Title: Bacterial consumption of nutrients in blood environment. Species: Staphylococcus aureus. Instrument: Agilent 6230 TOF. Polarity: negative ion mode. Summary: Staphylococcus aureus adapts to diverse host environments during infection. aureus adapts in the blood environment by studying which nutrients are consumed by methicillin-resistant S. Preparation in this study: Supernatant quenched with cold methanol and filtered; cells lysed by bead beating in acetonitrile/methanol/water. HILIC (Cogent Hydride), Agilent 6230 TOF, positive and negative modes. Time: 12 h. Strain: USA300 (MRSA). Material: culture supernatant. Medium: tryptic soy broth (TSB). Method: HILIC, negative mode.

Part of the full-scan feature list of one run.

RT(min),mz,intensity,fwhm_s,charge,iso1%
3.78,534.216,7.0e3,9,-,-
3.78,623.200,6.4e3,11,-,-
3.80,643.210,2.5e4,23,1,35
3.80,327.116,1.1e4,40,-,-
3.80,659.226,6.0e3,20,-,-
3.80,154.035,5.1e3,16,-,-
3.82,342.166,4.4e4,40,-,-
3.82,581.210,3.8e4,23,1,32
3.82,723.367,1.7e4,25,1,46
3.82,591.240,1.4e4,27,-,-
3.82,432.176,1.0e4,31,-,-
3.82,485.221,8.5e3,14,-,-
3.82,383.146,7.7e3,14,-,-
3.82,360.116,7.3e3,8,-,-
3.82,368.150,7.1e3,5,-,-
3.82,481.238,6.7e3,9,-,-
3.82,653.300,6.5e3,24,-,-
3.82,440.155,5.9e3,11,-,-
3.82,651.209,5.8e3,32,-,-
3.82,853.422,5.6e3,11,-,-
3.82,538.225,5.4e3,5,-,-
3.82,660.234,5.3e3,20,-,-
3.83,533.213,2.3e4,19,-,-
3.83,817.445,2.2e4,18,1,56
3.83,271.127,8.8e3,38,-,-
3.83,639.170,8.0e3,25,-,-
3.83,494.171,7.4e3,13,-,-
3.83,759.126,6.1e3,23,-,-
3.83,347.124,5.7e3,6,-,-
3.85,269.038,1.9e4,12,-,-
3.85,422.129,1.3e4,29,-,-
3.85,701.168,1.2e4,22,-,-
3.85,321.088,1.1e4,24,-,-
3.85,401.159,8.3e3,15,-,-
3.85,300.048,8.1e3,13,-,-
3.85,423.172,8.1e3,24,-,-
3.85,497.229,7.9e3,18,-,-
3.85,521.220,7.3e3,8,-,-
3.85,363.118,6.8e3,11,-,-
3.85,985.444,6.1e3,22,-,-
3.85,641.166,6.0e3,20,-,-
3.85,356.141,6.0e3,18,-,-
3.85,821.124,5.6e3,22,-,-
3.85,530.239,5.2e3,8,-,-
3.87,298.072,1.5e4,11,-,-
3.87,437.217,1.5e4,19,-,-
3.87,652.296,1.4e4,22,-,-
3.87,317.110,8.7e3,6,-,-
3.87,361.157,8.7e3,14,-,-
3.87,670.302,5.6e3,15,-,-
3.87,644.280,5.4e3,17,-,-
3.88,464.156,2.1e4,25,-,-
3.88,466.159,9.4e3,33,-,-
3.88,225.010,9.3e3,19,-,-
3.88,473.246,7.5e3,20,-,-
3.88,385.160,6.9e3,19,-,-
3.90,325.115,2.3e4,27,-,-
3.90,263.074,9.8e3,9,-,-
3.90,409.183,9.8e3,7,-,-
3.90,457.240,9.5e3,8,-,-
3.90,275.088,8.4e3,6,-,-
3.90,354.123,6.6e3,8,-,-
3.90,189.034,5.5e3,13,-,-
3.90,627.555,5.5e3,45,-,-
3.90,240.084,5.1e3,15,-,-
3.92,324.105,1.1e4,22,-,-
3.92,236.089,9.8e3,28,-,-
3.92,452.147,9.0e3,18,-,-
3.92,442.188,8.0e3,6,-,-
3.92,649.199,6.8e3,20,-,-
3.92,592.256,6.5e3,14,-,-
3.92,588.300,5.3e3,6,-,-
3.92,347.116,5.2e3,8,-,-
3.93,374.191,1.3e4,7,-,-
3.93,598.515,1.3e4,62,-,-
3.93,416.153,1.2e4,8,-,-
3.93,542.147,7.7e3,16,-,-
3.93,601.527,7.6e3,65,-,-
3.93,432.185,7.3e3,13,-,-
3.93,501.223,7.0e3,7,-,-
3.93,299.079,6.6e3,14,-,-
3.93,510.241,5.9e3,16,-,-
3.93,515.224,5.7e3,15,-,-
3.93,749.396,5.2e3,14,-,-
3.95,495.300,2.8e4,82,-,-
3.95,334.152,2.4e4,50,-,-
3.95,309.111,1.7e4,7,-,-
3.95,445.189,1.4e4,19,-,-
3.95,331.151,1.1e4,13,-,-
3.95,419.199,1.1e4,14,-,-
3.95,326.111,8.3e3,29,-,-
3.95,521.214,8.1e3,20,-,-
3.95,711.257,7.9e3,14,-,-
3.95,724.377,7.9e3,28,-,-
3.95,434.171,5.8e3,10,-,-
3.95,438.196,5.8e3,9,-,-
3.95,522.318,5.6e3,51,-,-
3.97,539.259,3.2e4,25,-,-
3.97,307.103,1.8e4,11,-,-
3.97,247.093,1.0e4,19,-,-
3.97,386.151,8.4e3,11,-,-
3.97,439.265,6.4e3,4,-,-
3.98,497.299,1.2e4,91,-,-
3.98,232.942,6.6e3,90,-,-
3.98,536.265,5.9e3,24,-,-
3.98,385.155,5.7e3,8,-,-
4.00,353.143,2.7e4,13,-,-
4.00,165.021,2.0e4,89,-,-
4.00,468.207,1.0e4,16,-,-
4.00,503.241,5.8e3,11,-,-
4.00,579.213,5.7e3,19,-,-
4.02,428.183,1.3e4,21,-,-
4.02,288.064,9.5e3,9,-,-
4.02,243.058,8.6e3,11,-,-
4.02,275.092,8.5e3,4,-,-
4.02,441.186,7.4e3,9,-,-
4.03,321.100,8.0e3,12,-,-
4.03,335.153,6.5e3,13,-,-
4.03,597.156,5.8e3,8,-,-
4.03,219.034,5.7e3,6,-,-
4.05,293.050,4.4e4,14,-,-
4.05,499.184,3.8e4,10,1,29
4.05,289.135,2.5e4,20,-,-
4.05,599.526,2.1e4,67,1,39
4.05,322.134,1.9e4,4,-,-
4.05,573.495,1.7e4,63,-,-
4.05,496.294,1.0e4,24,-,-
4.05,303.140,9.4e3,14,-,-
4.05,226.065,7.5e3,11,-,-
4.05,306.097,6.1e3,10,-,-
4.05,446.185,5.5e3,21,-,-
4.05,262.070,5.2e3,8,-,-
4.07,287.115,2.1e4,13,1,33
4.07,331.155,1.5e4,8,-,-
4.07,361.153,7.9e3,23,-,-
4.07,795.224,7.1e3,13,-,-
4.07,542.282,5.9e3,6,-,-
4.07,285.078,5.8e3,12,-,-
4.07,291.094,5.2e3,6,-,-
4.07,397.029,5.1e3,9,-,-
4.08,241.092,1.7e4,10,-,-
4.08,773.244,1.2e4,22,1,46
4.08,423.179,8.7e3,16,-,-
4.08,500.197,8.6e3,7,-,-
4.08,328.217,7.5e3,20,-,-
4.08,536.273,7.2e3,16,-,-
4.08,694.272,6.9e3,51,-,-
4.08,240.087,6.2e3,16,-,-
4.08,478.212,6.0e3,19,-,-
4.08,174.985,5.2e3,22,-,-
4.10,305.084,2.5e4,9,-,-
4.10,415.210,2.3e4,9,-,-
4.10,384.159,1.8e4,59,-,-
4.10,450.142,1.8e4,45,-,-
4.10,511.130,1.4e4,17,-,-
4.10,452.141,1.1e4,29,-,-
4.10,271.076,9.2e3,7,-,-
4.10,473.241,7.7e3,12,-,-
4.10,608.296,6.1e3,18,-,-
4.10,548.284,5.7e3,14,-,-
4.10,468.274,5.3e3,8,-,-
4.10,154.036,5.3e3,18,-,-
4.12,355.090,3.5e4,13,-,-
4.12,403.174,1.1e4,19,-,-
4.12,194.938,1.1e4,9,-,-
4.12,269.129,8.6e3,44,-,-
4.12,269.059,7.9e3,9,-,-
4.13,337.157,2.5e4,14,-,-
4.13,315.135,1.5e4,13,-,-
4.13,491.249,8.0e3,19,-,-
4.13,316.116,6.9e3,8,-,-
4.13,632.360,5.8e3,7,-,-
4.15,571.496,4.3e4,73,1,41
4.15,206.056,3.3e4,23,-,-
4.15,292.149,3.1e4,46,-,-
4.15,475.153,2.4e4,20,-,-
4.15,421.191,1.5e4,8,-,-
4.15,401.163,1.3e4,15,-,-
4.15,486.240,1.2e4,4,-,-
4.15,357.111,1.1e4,17,-,-
4.15,182.037,8.3e3,13,-,-
4.15,347.140,7.5e3,7,-,-
4.15,512.269,6.1e3,12,-,-
4.15,504.248,6.1e3,19,-,-
4.15,588.309,5.9e3,13,-,-
4.17,392.175,2.0e4,18,-,-
4.17,197.997,1.8e4,13,-,-
4.17,402.216,1.6e4,21,-,-
4.17,209.030,1.5e4,19,-,-
4.17,303.148,1.3e4,6,-,-
4.17,602.290,1.3e4,26,-,-
4.17,354.138,1.2e4,7,-,-
4.17,405.118,9.9e3,24,-,-
4.17,310.101,6.2e3,15,-,-
4.17,235.036,6.0e3,18,-,-
4.17,783.395,5.8e3,9,-,-
4.18,417.120,1.5e4,11,-,-
4.18,513.238,1.5e4,47,-,-
4.18,239.058,1.4e4,34,-,-
4.18,220.069,1.2e4,53,-,-
4.18,162.022,9.3e3,11,-,-
4.18,264.934,8.5e3,94,-,-
4.18,272.076,7.5e3,15,-,-
4.18,574.497,7.4e3,52,-,-
4.18,445.075,6.5e3,11,-,-
4.18,199.997,6.4e3,6,-,-
4.18,589.319,5.9e3,10,-,-
4.18,549.239,5.8e3,6,-,-
4.20,448.228,4.1e4,16,-,-
4.20,488.235,3.8e4,24,-,-
4.20,353.149,3.6e4,22,-,-
4.20,455.102,3.3e4,40,-,-
4.20,388.200,2.5e4,48,-,-
4.20,102.956,2.0e4,93,-,-
4.20,406.195,1.6e4,59,-,-
4.20,360.177,1.5e4,16,-,-
4.20,419.196,1.3e4,14,1,42
4.20,538.222,1.0e4,34,-,-
4.20,487.232,8.8e3,4,-,-
4.20,548.290,7.1e3,6,-,-
4.22,449.249,4.1e4,45,-,-
4.22,863.434,9.3e3,30,1,57
4.22,468.214,8.9e3,14,-,-
4.22,375.083,7.4e3,4,-,-
4.22,211.029,7.0e3,6,-,-
4.22,440.166,6.5e3,10,-,-
4.22,459.318,6.2e3,32,-,-
4.22,207.057,6.2e3,8,-,-
4.22,174.985,5.2e3,6,-,-
4.23,444.176,2.9e4,34,-,-
4.23,263.997,2.3e4,33,-,-
4.23,166.017,1.9e4,13,-,-
4.23,451.236,1.8e4,6,-,-
4.23,399.165,7.3e3,9,-,-
4.23,583.219,6.7e3,8,-,-
4.23,435.045,6.2e3,27,-,-
4.23,654.311,5.9e3,11,-,-
4.23,677.544,5.4e3,19,-,-
4.25,210.961,3.0e4,34,-,-
4.25,116.927,2.9e4,81,-,-
4.25,380.092,2.4e4,46,-,-
4.25,387.118,2.1e4,34,-,-
4.25,509.247,2.0e4,53,-,-
4.25,139.014,1.3e4,18,-,-
4.25,311.160,9.5e3,39,-,-
4.25,290.120,9.0e3,13,-,-
4.25,313.094,6.2e3,17,-,-
4.25,638.313,5.4e3,10,-,-
4.25,585.241,5.3e3,19,-,-
4.27,408.186,4.5e4,57,1,29
4.27,130.956,4.1e4,63,-,-
4.27,164.070,1.8e4,32,-,-
4.27,119.946,1.6e4,21,-,-
4.27,541.254,1.6e4,51,-,-
4.27,395.173,1.5e4,15,-,-
4.27,94.924,1.4e4,59,-,-
4.27,175.981,1.3e4,127,-,-
4.27,397.169,1.2e4,56,-,-
4.27,403.154,1.2e4,4,-,-
4.27,539.354,1.2e4,37,-,-
4.27,427.206,1.2e4,23,-,-
4.27,534.292,9.6e3,30,-,-
4.27,594.290,9.5e3,23,-,-
4.27,210.074,9.4e3,32,-,-
4.27,446.195,7.1e3,6,-,-
4.27,235.097,6.7e3,7,-,-
4.27,437.045,6.6e3,26,-,-
4.27,278.138,6.6e3,13,-,-
4.27,238.931,6.5e3,41,-,-
4.27,232.057,6.3e3,9,-,-
4.27,306.124,6.0e3,6,-,-
4.27,173.053,5.8e3,14,-,-
4.27,584.263,5.7e3,13,-,-
4.27,201.047,5.2e3,7,-,-
4.27,747.404,5.2e3,5,-,-
4.27,572.311,5.1e3,11,-,-
4.28,485.256,4.0e4,20,-,-
4.28,208.934,3.4e4,25,-,-
4.28,119.035,3.3e4,127,-,-
4.28,471.275,3.0e4,55,1,30
4.28,490.271,2.1e4,40,-,-
4.28,604.268,2.1e4,28,-,-
4.28,243.133,1.8e4,46,-,-
4.28,239.053,1.3e4,8,-,-
4.28,450.250,1.2e4,36,-,-
4.28,218.040,1.2e4,19,-,-
4.28,573.315,1.1e4,41,-,-
4.28,530.235,9.4e3,16,-,-
4.28,103.002,8.4e3,61,-,-
4.28,431.181,8.2e3,16,-,-
4.28,468.138,8.0e3,6,-,-
4.28,177.064,6.7e3,45,-,-
4.28,171.064,6.7e3,119,-,-
4.30,507.246,2.1e4,52,1,37
4.30,477.253,1.9e4,33,-,-
4.30,466.140,1.9e4,11,-,-
4.30,398.164,1.8e4,68,-,-
4.30,357.118,1.8e4,8,-,-
4.30,430.163,1.8e4,14,-,-
4.30,386.149,1.6e4,15,-,-
4.30,413.193,1.4e4,7,-,-
4.30,318.111,1.4e4,60,-,-
4.30,486.249,1.4e4,8,-,-
4.30,547.228,1.1e4,53,-,-
4.30,299.088,1.0e4,16,-,-
4.30,542.298,8.8e3,13,-,-
4.30,510.243,8.1e3,22,-,-
4.30,321.115,7.7e3,9,-,-
4.30,333.145,7.5e3,25,-,-
4.30,736.454,7.3e3,49,-,-
4.30,128.034,7.2e3,116,-,-
4.30,264.996,7.2e3,24,-,-
4.30,512.256,7.0e3,12,-,-
4.30,656.297,7.0e3,27,-,-
4.30,347.133,6.6e3,4,-,-
4.30,203.063,6.3e3,6,-,-
4.30,751.438,6.0e3,24,-,-
4.30,247.108,5.6e3,20,-,-
4.30,452.245,5.6e3,12,-,-
4.30,504.242,5.4e3,9,-,-
4.30,181.019,5.4e3,23,-,-
4.32,475.263,3.8e4,43,1,37
4.32,200.047,3.4e4,23,-,-
4.32,92.927,1.8e4,68,-,-
4.32,316.145,1.5e4,7,-,-
4.32,422.190,1.4e4,46,-,-
4.32,146.964,1.4e4,31,-,-
4.32,202.045,1.3e4,20,-,-
4.32,711.332,1.2e4,26,-,-
4.32,430.231,1.1e4,44,-,-
4.32,166.061,9.6e3,37,-,-
4.32,496.286,9.3e3,6,-,-
4.32,746.407,8.3e3,28,-,-
4.32,737.447,7.6e3,42,-,-
4.32,588.317,7.3e3,19,-,-
4.32,580.280,6.6e3,19,-,-
4.32,558.287,6.4e3,15,-,-
4.32,399.255,5.6e3,7,-,-
4.33,178.026,3.4e4,10,-,-
4.33,538.358,3.2e4,39,-,-
4.33,437.230,3.0e4,54,-,-
4.33,253.111,2.3e4,37,-,-
4.33,436.234,2.2e4,49,-,-
4.33,301.129,2.0e4,8,-,-
4.33,315.132,1.9e4,37,-,-
4.33,287.138,1.8e4,7,-,-
4.33,513.240,1.8e4,31,-,-
4.33,256.045,1.8e4,9,-,-
4.33,180.063,1.4e4,28,-,-
4.33,480.259,1.4e4,31,-,-
4.33,170.943,1.4e4,53,-,-
4.33,624.305,1.3e4,36,-,-
4.33,405.198,1.1e4,16,-,-
4.33,300.039,1.0e4,17,-,-
4.33,466.252,9.4e3,23,-,-
4.33,438.219,9.1e3,23,-,-
4.33,515.232,9.0e3,45,-,-
4.33,424.173,8.8e3,12,-,-
4.33,235.102,8.5e3,21,-,-
4.33,508.237,7.9e3,8,-,-
4.33,272.072,7.5e3,13,-,-
4.33,182.034,7.1e3,12,-,-
4.33,268.900,7.0e3,11,-,-
4.33,606.298,6.9e3,38,-,-
4.33,605.259,6.4e3,17,-,-
4.33,121.943,6.1e3,9,-,-
4.33,685.368,6.0e3,20,-,-
4.33,600.285,5.9e3,16,-,-
4.35,370.150,4.5e4,39,1,28
4.35,230.010,4.0e4,31,1,19
4.35,382.186,3.7e4,56,-,-
4.35,330.169,3.0e4,20,-,-
4.35,574.329,2.8e4,44,1,35
4.35,192.030,2.7e4,14,-,-
4.35,531.243,2.5e4,17,1,41
4.35,215.138,2.4e4,31,-,-
4.35,467.216,2.4e4,45,-,-
4.35,142.050,2.3e4,10,-,-
4.35,481.244,2.0e4,31,-,-
4.35,511.235,1.9e4,37,-,-
4.35,469.215,1.9e4,44,1,40
4.35,416.164,1.8e4,24,-,-
4.35,359.105,1.5e4,13,-,-
4.35,271.084,1.4e4,35,-,-
4.35,511.290,1.4e4,37,-,-
4.35,308.100,1.4e4,43,-,-
4.35,735.451,1.3e4,54,-,-
4.35,263.103,1.3e4,10,-,-
4.35,320.133,1.3e4,10,-,-
4.35,180.024,1.2e4,10,-,-
4.35,192.939,1.2e4,56,-,-
4.35,500.196,1.1e4,8,-,-
4.35,314.205,1.0e4,18,-,-
4.35,460.172,9.5e3,40,-,-
4.35,611.192,9.3e3,40,-,-
4.35,65.999,8.6e3,59,-,-
4.35,597.284,7.6e3,22,-,-
4.35,522.173,7.3e3,5,-,-
4.35,432.192,6.8e3,18,-,-
4.35,543.246,6.6e3,31,-,-
